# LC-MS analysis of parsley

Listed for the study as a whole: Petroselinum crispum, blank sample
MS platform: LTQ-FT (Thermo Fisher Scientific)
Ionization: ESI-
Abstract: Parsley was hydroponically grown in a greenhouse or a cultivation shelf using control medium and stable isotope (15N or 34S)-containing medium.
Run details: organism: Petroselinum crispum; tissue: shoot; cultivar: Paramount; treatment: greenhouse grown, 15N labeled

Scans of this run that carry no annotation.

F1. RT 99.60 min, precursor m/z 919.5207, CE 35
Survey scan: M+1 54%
   mass/charge      Intensity
      413.3513              6
      431.3646              8
      487.3142             11
      505.4005             22
      755.4666              5
      773.4106            100

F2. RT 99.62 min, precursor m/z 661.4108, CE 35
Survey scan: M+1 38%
   mass/charge      Intensity
      325.2025              5
      339.4019              7
      361.2619              7
      389.3991              4
      415.3887              6
      488.1368              4
      517.2908              6
      538.8580             16
      539.5093              7
      542.0825              5
      557.3998             12
      563.2549              4
      575.0859              4
      579.2344             12
      597.1382             26
      599.7428              7
      610.7122              4
      615.3243            100
      617.4412             40
      633.3522              5
      643.7531             15
      645.3784             11

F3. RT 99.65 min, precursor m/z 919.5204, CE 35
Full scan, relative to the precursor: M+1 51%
   mass/charge      Intensity
      413.3207              6
      431.3911             10
      487.3607             10
      505.3134             22
      755.5364              4
      773.4105            100

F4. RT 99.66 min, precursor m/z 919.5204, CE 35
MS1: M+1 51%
   mass/charge      Intensity
      413.3485              5
      414.3870              4
      431.2650              8
      432.3741              6
      487.3948              8
      488.4406              5
      505.3755             12
      506.3571             13
      755.5485              3
      756.4295              5
      773.4036             27
      774.5460            100

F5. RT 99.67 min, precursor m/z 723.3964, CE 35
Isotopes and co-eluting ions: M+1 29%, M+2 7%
   mass/charge      Intensity
      209.1790             35
      249.2467             66
      444.9405             23
      485.0389             21
      489.3083              8
      517.1047              8
      593.3024             12
      619.5129             13
      622.9025             11
      632.6332             10
      645.9606              8
      660.4217             11
      662.5287             21
      663.6352             13
      676.9124            100
      677.9299              8
      678.9234             31
      679.6297             18
      687.4678              8
      689.6555              9
      704.7570             71
      705.6063             44

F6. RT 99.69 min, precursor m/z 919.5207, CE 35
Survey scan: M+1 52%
   mass/charge      Intensity
      413.4210              4
      414.3842              5
      431.3489              7
      432.3724              4
      487.2076              6
      488.3748              8
      505.3251             10
      506.4285             14
      756.5338              5
      773.6357             30
      774.5519            100

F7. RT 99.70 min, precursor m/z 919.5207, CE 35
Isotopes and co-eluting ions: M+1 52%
   mass/charge      Intensity
      413.2006              5
      414.4672              5
      415.4132              3
      431.2165              3
      432.2496              5
      433.4149              6
      488.3077              7
      489.3535              8
      505.3613              5
      506.5176             15
      507.3856              7
      668.0483              2
      756.3207              4
      757.4938              5
      773.4276             12
      774.4869             50
      775.5278            100
      833.9719              3
      891.5942              2

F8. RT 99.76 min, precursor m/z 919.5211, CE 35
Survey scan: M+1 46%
   mass/charge      Intensity
      413.4660              5
      414.2953              8
      431.7726              6
      433.4445              3
      487.3445              3
      488.1262              7
      489.1998              6
      505.4673              7
      506.2737             22
      507.3322             13
      667.6089              3
      757.3422              5
      758.1249              3
      773.9858             25
      774.7901             49
      775.5765            100
      861.0596              3
      874.6074              3
      878.5123              2
      903.6523              6

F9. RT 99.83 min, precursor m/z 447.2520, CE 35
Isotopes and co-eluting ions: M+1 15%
   mass/charge      Intensity
      279.2816            100

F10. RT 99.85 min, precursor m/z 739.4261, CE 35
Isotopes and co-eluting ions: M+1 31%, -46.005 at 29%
   mass/charge      Intensity
      295.8234              2
      397.3657              2
      469.3267              4
      553.5513              4
      587.1563              2
      655.2245              5
      678.9351              5
      679.6474             10
      693.3205            100
      695.0909              4
      702.7442              2
      720.8997             12
      721.6564              8

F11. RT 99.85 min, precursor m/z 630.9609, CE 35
   mass/charge      Intensity
      219.2319             18
      281.3152             15
      331.3067             19
      393.2998             20
      404.3735             15
      431.2050             63
      461.3094             41
      484.2953             24
      498.4951             15
      533.2980             23
      562.0405             17
      563.2161             35
      569.7703             19
      571.4642             50
      584.1408             44
      585.2909             26
      586.5464             33
      587.4600             82
      594.3057             22
      610.8912             17
      612.3535            100
      613.4454             40

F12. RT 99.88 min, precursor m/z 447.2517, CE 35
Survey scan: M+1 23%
   mass/charge      Intensity
      279.2388            100

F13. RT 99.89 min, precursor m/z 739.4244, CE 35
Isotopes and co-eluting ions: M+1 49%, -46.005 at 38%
   mass/charge      Intensity
      223.1525              2
      579.4903              3
      580.8224              2
      630.6512              2
      631.8694              3
      649.5800              2
      663.5626              3
      677.3039              2
      679.1244             12
      679.7487              8
      681.8041              5
      692.6810              9
      693.3127            100
      695.4305              3
      696.7029              2
      720.5259              4
      721.4518              8

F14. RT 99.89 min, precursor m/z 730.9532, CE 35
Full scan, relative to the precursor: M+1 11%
   mass/charge      Intensity
      219.1347             34
      281.0554             66
      331.0533             39
      347.0651             29
      352.2418             20
      381.0309             25
      413.2000             19
      419.0347             43
      430.9994             50
      480.9012             41
      531.0898             24
      575.5006             25
      618.5221             31
      658.0687             38
      669.9681             61
      671.6072             34
      684.4563             74
      687.7603             19
      712.1915             46
      713.6819            100
      714.6861             43
      715.7232             71

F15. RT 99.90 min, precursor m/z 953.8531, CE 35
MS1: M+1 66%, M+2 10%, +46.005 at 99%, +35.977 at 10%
   mass/charge      Intensity
      699.6566             79
      937.8768            100

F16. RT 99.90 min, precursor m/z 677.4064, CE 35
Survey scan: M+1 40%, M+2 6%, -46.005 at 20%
   mass/charge      Intensity
      462.3493              6
      512.6153              6
      555.9214             13
      579.5395              6
      589.6210              8
      593.2587              8
      594.3926              7
      610.3394              6
      614.3705             14
      615.7056             63
      616.7691             34
      618.7394             15
      619.5260              9
      632.0250             29
      632.7988             15
      633.6194             30
      634.6675             10
      641.8134             10
      642.9188             11
      649.8185              6
      659.6011            100
      660.6735             61

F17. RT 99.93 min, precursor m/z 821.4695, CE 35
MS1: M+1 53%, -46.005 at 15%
   mass/charge      Intensity
      253.1439             17
      289.2375             67
      307.1019             16
      507.4683             17
      525.2832             22
      538.4175             15
      652.5417             14
      710.5627             15
      717.1483             20
      757.1317             38
      763.5620             14
      774.9962             83
      775.6310             41
      776.8350             11
      777.8671             34
      783.2067             18
      785.1647             14
      787.8958             10
      791.3618             21
      792.4888             10
      802.8529            100
      803.6054             51

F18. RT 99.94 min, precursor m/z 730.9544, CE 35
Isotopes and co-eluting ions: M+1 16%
   mass/charge      Intensity
      268.9466             27
      280.9273             77
      331.1509             64
      376.8480             30
      431.1618             69
      448.2004             29
      468.4039             27
      475.1621             44
      480.9561             71
      483.2457             41
      530.9924             33
      569.5085             52
      608.3073             44
      684.5131            100
      686.5378             35
      687.4883             63
      695.9172             63
      698.5063             46
      710.8028             44
      712.5447             94
      713.5399             83
      714.8062             58

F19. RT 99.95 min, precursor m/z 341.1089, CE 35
   mass/charge      Intensity
      112.9563             10
      118.8549              4
      143.0643             10
      148.9696             23
      160.9256              6
      179.0120             40
      183.0558              9
      184.0916              9
      185.0486              5
      188.1111              6
      256.0854              5
      279.3304             44
      280.2728              9
      281.1569              6
      295.3658             22
      297.3026             46
      305.1824              9
      311.2236              4
      322.2491             10
      323.2050            100
      324.0063              4
      325.1853             14

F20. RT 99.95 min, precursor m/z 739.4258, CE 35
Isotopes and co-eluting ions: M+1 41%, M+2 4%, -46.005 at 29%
   mass/charge      Intensity
      279.2929              5
      409.3186              2
      410.3858              6
      460.0857              2
      483.3693              4
      550.6350              3
      552.7238              3
      567.3207              2
      639.5008              2
      647.7546              2
      664.4938              3
      679.3472              8
      680.4792              8
      693.4125             14
      694.3416            100
      720.4769              3
      721.6229              4
      722.7272              6

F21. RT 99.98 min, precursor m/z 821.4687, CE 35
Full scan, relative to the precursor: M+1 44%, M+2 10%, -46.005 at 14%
   mass/charge      Intensity
      249.2614             15
      289.3499             16
      484.8804             17
      525.3589             16
      538.5677             18
      562.3756             18
      578.0748             16
      718.8010             14
      719.5208             14
      734.6071             21
      750.9868             23
      758.2205             43
      761.5216             18
      762.5417             19
      776.4210            100
      778.2919             13
      786.6636             56
      787.6984             34
      790.6420             13
      791.7872             20
      803.7018             25
      804.6696             41

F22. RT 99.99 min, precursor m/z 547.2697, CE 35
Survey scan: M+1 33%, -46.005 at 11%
   mass/charge      Intensity
      179.1118              4
      323.1730              3
      339.2516              8
      341.2063             22
      343.1572              2
      351.0526              3
      356.3576              9
      357.3405             19
      369.3334             16
      379.1854              4
      405.3383              3
      456.7161              2
      463.1844              4
      487.4193              3
      503.5268              9
      529.3197            100

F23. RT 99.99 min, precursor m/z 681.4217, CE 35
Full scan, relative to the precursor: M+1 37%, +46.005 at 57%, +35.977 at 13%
   mass/charge      Intensity
      211.1891             65
      253.0674             14
      331.0672             15
      339.1385             12
      429.2189             29
      431.1015             23
      447.0891             34
      564.8819             17
      577.2240             13
      579.5435             22
      587.4952             17
      593.0673             17
      605.6491             14
      618.6379             12
      621.5507             57
      622.8396             26
      623.5147             32
      634.7703             15
      636.9740             29
      647.1656             19
      662.6940             54
      663.5495            100

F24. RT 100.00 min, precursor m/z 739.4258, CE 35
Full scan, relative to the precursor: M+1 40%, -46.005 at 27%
   mass/charge      Intensity
      279.2856              5
      460.4016              3
      531.4365              3
      621.5284              2
      655.6846              3
      666.4164              2
      675.9628              2
      679.9606              7
      680.7758              3
      681.6383              5
      693.1947              8
      694.3325            100
      697.7277              2
      703.8178              2
      720.8236              2
      721.9344              5
      722.6283             10

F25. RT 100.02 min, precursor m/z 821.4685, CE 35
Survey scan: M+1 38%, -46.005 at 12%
   mass/charge      Intensity
      249.1324             20
      272.2218             19
      289.1427             57
      290.2311             39
      307.2557             14
      308.1706             16
      465.3249             17
      491.7684             16
      526.0468             13
      543.1804             15
      592.3943             14
      676.0130             10
      734.4486             12
      758.2482             39
      762.0757             21
      763.5098             16
      775.8633             67
      776.5330            100
      785.7114             15
      786.5593             20
      803.7747             56
      804.6650             38

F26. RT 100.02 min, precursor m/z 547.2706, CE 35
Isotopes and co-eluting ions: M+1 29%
   mass/charge      Intensity
      175.1537              3
      179.1595              3
      201.0392              2
      203.2387              3
      312.0659              2
      323.2965              4
      339.2636              7
      341.2966             21
      351.3492              7
      356.2411              9
      357.3561             25
      369.3237              9
      403.2729              2
      405.1608              3
      501.4857              2
      503.4018              7
      519.2383              3
      529.2422            100
      531.4636              3

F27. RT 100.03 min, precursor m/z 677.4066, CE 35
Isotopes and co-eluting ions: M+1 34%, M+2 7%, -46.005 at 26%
   mass/charge      Intensity
      339.2404             13
      407.4774             17
      487.3742              9
      497.4595             21
      507.7015             13
      511.4131             17
      555.4193             33
      573.2755             13
      591.6863             20
      605.8167             10
      613.1398             56
      615.7229             93
      616.9979             19
      631.2848             96
      632.0668              9
      632.7208             15
      633.5298             43
      640.6401             14
      641.4997             26
      655.2449             17
      659.0336             39
      659.8055            100

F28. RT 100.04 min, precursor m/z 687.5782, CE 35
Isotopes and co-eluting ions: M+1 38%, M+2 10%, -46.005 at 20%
   mass/charge      Intensity
      251.2701              3
      281.3404              7
      337.3893              2
      441.0035              3
      496.9163              3
      499.5071              3
      522.9692              4
      531.1680              2
      625.5987              4
      626.8342              4
      641.6322            100
      643.1778             28
      651.6519              3
      666.9056              3
      669.4232             10

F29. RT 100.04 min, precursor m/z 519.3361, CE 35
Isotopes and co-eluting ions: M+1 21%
   mass/charge      Intensity
      265.0432             11
      266.1615              2
      475.3406             35
      476.3579             13
      501.3941            100
      502.3973             34
      503.3521             31
      504.3141             14

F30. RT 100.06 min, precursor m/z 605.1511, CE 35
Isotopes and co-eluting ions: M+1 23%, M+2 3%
   mass/charge      Intensity
      269.0602            100
      311.0793              6
      443.2158              3
      455.2087              3
      473.1312             31
      545.2105             29
      561.5894              3
      563.2238             62
      587.3622              8

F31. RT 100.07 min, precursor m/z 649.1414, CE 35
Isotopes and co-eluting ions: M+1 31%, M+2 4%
   mass/charge      Intensity
      263.1513              2
      417.7047              3
      493.7163              7
      495.5370              3
      511.3705              2
      561.2470              3
      561.8837              3
      565.3113              3
      573.3604              3
      575.2904              3
      579.5865              2
      587.4235              8
      589.1834              4
      589.8547              2
      591.6526              3
      592.8258              3
      594.4536              5
      603.4385              8
      605.2728            100
      613.7074              4
      630.3447             16
      631.5447             48

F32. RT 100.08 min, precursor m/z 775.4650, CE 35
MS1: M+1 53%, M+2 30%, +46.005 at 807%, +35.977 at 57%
   mass/charge      Intensity
      249.3056             18
      271.0751              9
      289.1725             55
      307.2328             16
      415.2553              6
      507.3679              7
      521.5734             22
      525.1218             28
      539.4207             23
      543.4099             20
      563.2858              8
      659.2482              7
      715.2667             26
      717.5579              9
      729.2221             29
      731.1351             21
      739.9431              7
      755.0388             18
      756.0787              6
      757.4403            100
      759.6036             30
      760.5206              6

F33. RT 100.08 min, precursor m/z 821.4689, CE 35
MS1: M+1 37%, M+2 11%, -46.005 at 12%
   mass/charge      Intensity
      289.1724             21
      290.2919             27
      508.3937             13
      526.5139             14
      597.2857             15
      658.1082             11
      679.3811             13
      720.6478             12
      732.7092             13
      734.7897             14
      746.0622             13
      759.3230             19
      762.9155             28
      763.5742             16
      777.2409            100
      778.8426             14
      779.8047             19
      786.5973             28
      787.5037             22
      788.5966             15
      804.9828             59
      805.7162             29

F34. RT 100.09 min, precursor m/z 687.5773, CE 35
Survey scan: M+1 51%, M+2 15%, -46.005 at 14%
   mass/charge      Intensity
      281.3093              4
      405.0109              3
      553.7204              2
      626.5313              2
      627.3345              4
      641.6237            100
      643.0450             18
      644.3098              3
      651.4139              5
      669.2766             11

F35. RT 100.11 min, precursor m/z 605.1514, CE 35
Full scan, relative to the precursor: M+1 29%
   mass/charge      Intensity
      269.1489            100
      311.0258              3
      443.1440              4
      455.1232              3
      473.2297             36
      545.2148             32
      561.5517              2
      563.2728             71
      586.8199              4
      587.5325              5

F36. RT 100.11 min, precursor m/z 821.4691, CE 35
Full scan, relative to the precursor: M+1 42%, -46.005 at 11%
   mass/charge      Intensity
      249.0612             14
      250.1190              8
      289.1707             28
      290.2415             21
      306.9996              7
      308.2125              6
      493.7767             15
      508.2589             12
      544.0443             17
      699.0200             11
      736.0651              7
      757.1600             15
      759.1896             38
      762.8815             10
      763.5293             16
      777.2452            100
      779.0189             32
      779.7912              6
      787.2487             37
      804.4390             23
      805.0977             21
      805.9501             25

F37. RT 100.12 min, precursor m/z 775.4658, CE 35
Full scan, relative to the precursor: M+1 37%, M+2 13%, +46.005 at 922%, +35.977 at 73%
   mass/charge      Intensity
      249.2562             47
      253.0885             17
      289.2735             68
      307.3229             23
      405.3196             12
      488.2532             12
      495.3839             28
      505.3835             17
      506.6842             17
      521.4047             26
      525.2327             43
      539.4034             22
      543.3940             38
      713.8019             20
      717.2370             18
      729.7947             20
      731.0179             35
      754.8771             41
      756.0512             18
      757.4148            100
      758.1763             16
      759.3049             23

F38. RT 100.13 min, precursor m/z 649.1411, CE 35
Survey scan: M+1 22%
   mass/charge      Intensity
      441.4331              3
      514.2682              4
      531.4872              6
      562.8322              4
      565.6266              4
      572.5799              5
      587.4206             32
      588.5460             11
      589.6583              4
      591.3545             13
      593.4449             16
      594.5261              8
      595.5593             10
      603.6948             27
      605.1494            100
      605.7821             25
      607.5283              6
      613.5264             12
      617.2596              7
      630.6161             34
      631.5859             65
      633.3892              7

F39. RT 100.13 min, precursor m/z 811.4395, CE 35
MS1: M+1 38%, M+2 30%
   mass/charge      Intensity
      249.1590             28
      289.2024             89
      350.3608             25
      479.3668             35
      526.3923             27
      533.3413             58
      535.7512             31
      539.3101             39
      565.4697             31
      634.5884             26
      652.8258             23
      724.9374             21
      743.2568             90
      747.3444             45
      751.5812             71
      765.5068             24
      767.4588             25
      775.3207            100
      780.4997             22
      790.8625             44
      792.6361             98
      793.5544             81

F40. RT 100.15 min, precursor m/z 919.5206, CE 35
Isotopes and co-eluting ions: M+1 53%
   mass/charge      Intensity
      413.2672              7
      431.3856              7
      487.3387             12
      505.3559             16
      755.4272              7
      773.4999            100

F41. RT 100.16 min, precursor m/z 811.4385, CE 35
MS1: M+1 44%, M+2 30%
   mass/charge      Intensity
      249.1754             41
      381.2893             25
      451.6661             21
      453.0141             30
      521.7867             18
      557.5063             17
      559.0204             60
      565.5986             21
      709.4586             16
      711.6718             21
      712.9703             16
      743.5621             33
      745.0962             17
      749.7093             35
      751.3293             52
      757.2917             24
      767.9052             30
      775.5469             50
      781.3618             21
      791.0342             53
      792.8520            100
      793.6418             21

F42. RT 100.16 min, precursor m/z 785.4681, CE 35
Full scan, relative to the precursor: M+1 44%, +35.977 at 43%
   mass/charge      Intensity
      405.4295              8
      429.4204             10
      452.3876              8
      454.1174             12
      455.2570              9
      532.4597              7
      651.3955              8
      697.5338              9
      701.1132             22
      707.2635            100
      709.7063              8
      722.9634              8
      725.1109             32
      731.4361              8
      738.0645              7
      739.0795             13
      739.8640             11
      741.8055             11
      746.9012              8
      749.4002             24
      751.6678              8
      767.5367             56

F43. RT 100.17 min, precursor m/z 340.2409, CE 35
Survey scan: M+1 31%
   mass/charge      Intensity
      148.9797            100
      182.9532             17
      183.9533              9
      185.1008              4
      188.0701             16
      189.1440             12
      203.1746              9
      253.1947              3
      256.1803             26
      271.1938             15
      275.3212              3
      276.3375              2
      277.3126              3
      280.3348              2
      295.3261             14
      296.3018              8
      297.0505              3
      321.2446             19
      322.3128              9
      323.1203              3
      325.1521              7

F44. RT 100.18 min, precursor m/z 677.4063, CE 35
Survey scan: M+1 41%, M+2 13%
   mass/charge      Intensity
      299.3191              8
      353.2908              6
      477.3766              6
      493.2291              7
      511.4310             11
      555.1267             18
      571.7432              6
      573.3130             22
      588.9568              6
      593.2488             18
      613.1401             71
      615.7377             86
      617.7214             14
      619.4302             21
      631.2062             70
      632.5950             17
      633.6069             62
      634.9158              9
      641.1955              7
      657.1055              6
      658.9811             44
      659.7475            100

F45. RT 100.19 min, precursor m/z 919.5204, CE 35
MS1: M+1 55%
   mass/charge      Intensity
      413.4267              7
      431.2601              8
      487.3680             13
      505.3436             23
      755.4495              7
      772.9074              6
      773.5374            100

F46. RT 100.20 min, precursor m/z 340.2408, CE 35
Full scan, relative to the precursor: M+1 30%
   mass/charge      Intensity
      121.1102              3
      149.0988            100
      160.9991              3
      174.1382              5
      183.0210             17
      184.0394              9
      188.0439             22
      189.0420             14
      202.1007              3
      203.1629             15
      253.2286              3
      256.2582             39
      271.1721             15
      275.2546              3
      279.3412             12
      295.2756             20
      296.2931              6
      297.1200              5
      321.3311             19
      322.2913              9
      323.1640              3
      325.2791              7

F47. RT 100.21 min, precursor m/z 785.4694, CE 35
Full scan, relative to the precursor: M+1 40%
   mass/charge      Intensity
      385.2248              6
      454.1146             17
      455.1166             24
      471.4089             11
      495.3492              8
      587.2538             11
      623.4336              6
      637.5969             16
      687.4251              6
      701.0650              8
      701.8286              9
      707.2793            100
      731.1962             20
      738.8620             12
      739.7536             13
      740.9135              7
      741.6138             24
      748.6465             14
      749.4109             29
      753.3373              7
      767.2614             26
      768.2526              8

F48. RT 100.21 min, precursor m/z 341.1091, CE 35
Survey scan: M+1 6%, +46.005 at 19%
   mass/charge      Intensity
      113.0140              5
      149.0634            100
      150.0380              8
      160.9972              6
      174.0607              4
      178.9269             18
      183.0077              4
      188.0298             20
      189.1281             15
      190.2246              4
      203.1499             12
      256.1181             30
      257.2643              4
      271.1984             15
      272.2303              4
      279.2763             21
      295.2223              4
      297.2983             20
      305.2506              5
      322.3394              7
      323.2731             30
      325.3123              9

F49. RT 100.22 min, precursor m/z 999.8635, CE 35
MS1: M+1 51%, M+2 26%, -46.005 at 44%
   mass/charge      Intensity
      347.1200             10
      437.3506             10
      467.3740              2
      475.4597             10
      491.4462              4
      611.1603              4
      669.3052              9
      672.7896              5
      710.5691              4
      730.3539              6
      919.2308              5
      941.9902              4
      949.2843              2
      955.8877              5
      977.2026              3
      981.5034            100
      982.5208             67

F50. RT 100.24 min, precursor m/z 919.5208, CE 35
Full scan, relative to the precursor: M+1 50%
   mass/charge      Intensity
      413.2480              7
      414.3318              4
      431.2917              4
      432.3830              4
      487.3243              5
      488.2659              7
      505.4058             17
      506.2946             10
      756.2940              7
      773.5981             35
      774.4539            100

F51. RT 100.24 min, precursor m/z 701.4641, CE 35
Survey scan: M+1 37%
   mass/charge      Intensity
      339.3714              4
      446.3465              5
      447.3425             65
      448.4130              9
      449.3049              5
      459.3175              5
      462.4707              4
      475.5367              6
      507.4551              5
      537.4138              5
      555.5789             67
      616.3532              4
      633.9065              4
      639.5413              5
      656.2781              6
      657.4886              5
      668.6777              4
      681.0670             12
      683.5130            100
      684.5829             57
      685.6422             81
      686.6198             44

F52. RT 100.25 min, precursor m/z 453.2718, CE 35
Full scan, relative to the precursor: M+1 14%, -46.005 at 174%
   mass/charge      Intensity
      389.4707              5
      390.7854              2
      391.4379             33
      393.4259              5
      395.4128              7
      407.2163             83
      408.3181              2
      417.4389              5
      434.3529              6
      435.3664            100

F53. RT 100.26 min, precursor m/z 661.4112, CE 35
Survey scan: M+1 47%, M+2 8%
   mass/charge      Intensity
      467.3316              8
      489.2697             20
      499.1860              9
      507.3298              9
      539.2824             26
      549.3683              9
      563.3565             10
      575.1763              9
      592.9173             15
      597.1583             17
      601.3495             13
      607.5065              8
      611.5215             14
      615.2836             79
      617.6050            100
      624.7249             15
      625.3614             11
      626.6092             18
      629.5626              8
      642.8133             25
      643.7043             99
      645.1740             21

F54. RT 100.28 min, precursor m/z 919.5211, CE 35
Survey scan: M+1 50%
   mass/charge      Intensity
      413.4154              3
      414.3361              4
      431.2696              5
      432.3911              3
      487.3738              5
      488.3367              6
      505.3033             11
      506.3187             12
      756.5228              5
      773.6151             27
      774.5103            100

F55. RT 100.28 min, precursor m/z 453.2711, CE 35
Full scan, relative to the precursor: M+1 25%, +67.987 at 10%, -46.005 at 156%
   mass/charge      Intensity
      391.4141             43
      393.2282              6
      395.4163              3
      407.3382            100
      408.7064              6
      409.4576             19
      417.3878              5
      434.7926             14
      435.4734             75

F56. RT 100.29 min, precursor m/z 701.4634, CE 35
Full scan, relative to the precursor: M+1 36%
   mass/charge      Intensity
      413.3267              6
      431.4461              9
      445.6995             12
      447.3513             70
      448.3854             12
      555.4265             80
      567.3727              3
      610.4313              3
      617.2153              4
      620.9376              3
      625.2890              3
      627.5134              3
      640.4575              4
      655.5349              6
      657.4247             15
      673.5906              6
      681.1754              9
      682.1340              5
      683.5319            100
      684.6179             75
      685.5974             95
      686.6890             39

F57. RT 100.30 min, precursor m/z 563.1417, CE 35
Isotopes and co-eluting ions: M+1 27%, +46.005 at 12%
   mass/charge      Intensity
      269.0963            100
      311.1132              4
      431.2375             20
      443.1859              3
      519.5190              5
      545.5599              3

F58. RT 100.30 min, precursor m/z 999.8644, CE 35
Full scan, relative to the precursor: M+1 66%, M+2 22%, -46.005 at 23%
   mass/charge      Intensity
      416.3081             10
      440.5300             12
      488.6664              7
      588.6429              8
      607.2654              6
      730.8036             17
      757.7546             14
      771.6258             29
      789.5419              7
      912.9364              6
      928.4518             41
      937.1624              8
      954.0603             14
      957.0022             10
      960.4688             16
      967.4230             15
      981.2478             30
      982.1208            100
      982.7339            100
      983.6251             38

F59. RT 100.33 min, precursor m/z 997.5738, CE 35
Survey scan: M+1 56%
   mass/charge      Intensity
      343.1260             10
      617.3793              7
      687.5785              5
      697.9972              9
      727.2109             14
      742.2104             16
      764.0815             11
      780.9974              8
      793.5679              6
      808.8928             12
      819.2373              7
      852.8306             17
      892.7999             13
      913.4811              9
      930.7603             11
      932.0864              8
      933.0895             10
      935.8070              7
      952.8116             35
      978.6665             43
      979.5570             33
      980.5057            100

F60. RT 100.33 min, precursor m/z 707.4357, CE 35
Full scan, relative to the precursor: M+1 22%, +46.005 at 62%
   mass/charge      Intensity
      211.1636             44
      253.2612              7
      277.2390            100
      279.2138              6
      429.1981             32
      443.4909              6
      447.1192             31
      513.1089             15
      605.5023              8
      621.4556              8
      634.7368              6
      644.6116              8
      645.7455             11
      646.9357             14
      648.7452             11
      649.7014             11
      653.3986             16
      660.5957              8
      662.8011             16
      663.6679             14
      688.6194             31
      689.7057             63

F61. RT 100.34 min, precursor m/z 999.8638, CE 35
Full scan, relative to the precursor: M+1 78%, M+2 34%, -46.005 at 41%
   mass/charge      Intensity
      287.0702              8
      404.7130             10
      658.3105             11
      702.5833              7
      714.0842              7
      725.2872             39
      854.2341              7
      859.1163             10
      866.7740             23
      890.6730             13
      923.0112             16
      939.0581              8
      956.5952             24
      968.3903             32
      971.5867             11
      982.2721            100
      983.0051             24
      984.0520             31

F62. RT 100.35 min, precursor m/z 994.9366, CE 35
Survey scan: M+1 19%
   mass/charge      Intensity
      404.9488              8
      427.1818             12
      604.8716              8
      660.6954             12
      666.5732             12
      719.8706             14
      738.4023             11
      847.8397             10
      880.3663             11
      914.7727             19
      935.0662             54
      951.5146             21
      964.6050             14
      974.6635             68
      976.6523            100
      977.4197             14

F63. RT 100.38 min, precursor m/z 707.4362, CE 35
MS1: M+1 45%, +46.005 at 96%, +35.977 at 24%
   mass/charge      Intensity
      211.1966             64
      253.1542              5
      277.2563            100
      278.1502              5
      429.3652             34
      447.2150             42
      513.0636             13
      574.7714              5
      633.3947              5
      644.8196              6
      645.6679              5
      646.6883              7
      647.6183             15
      648.8924             10
      649.7217              7
      653.4843             14
      660.6066              5
      662.7480             11
      663.5694             16
      671.3969              9
      688.6685             20
      689.5690             42
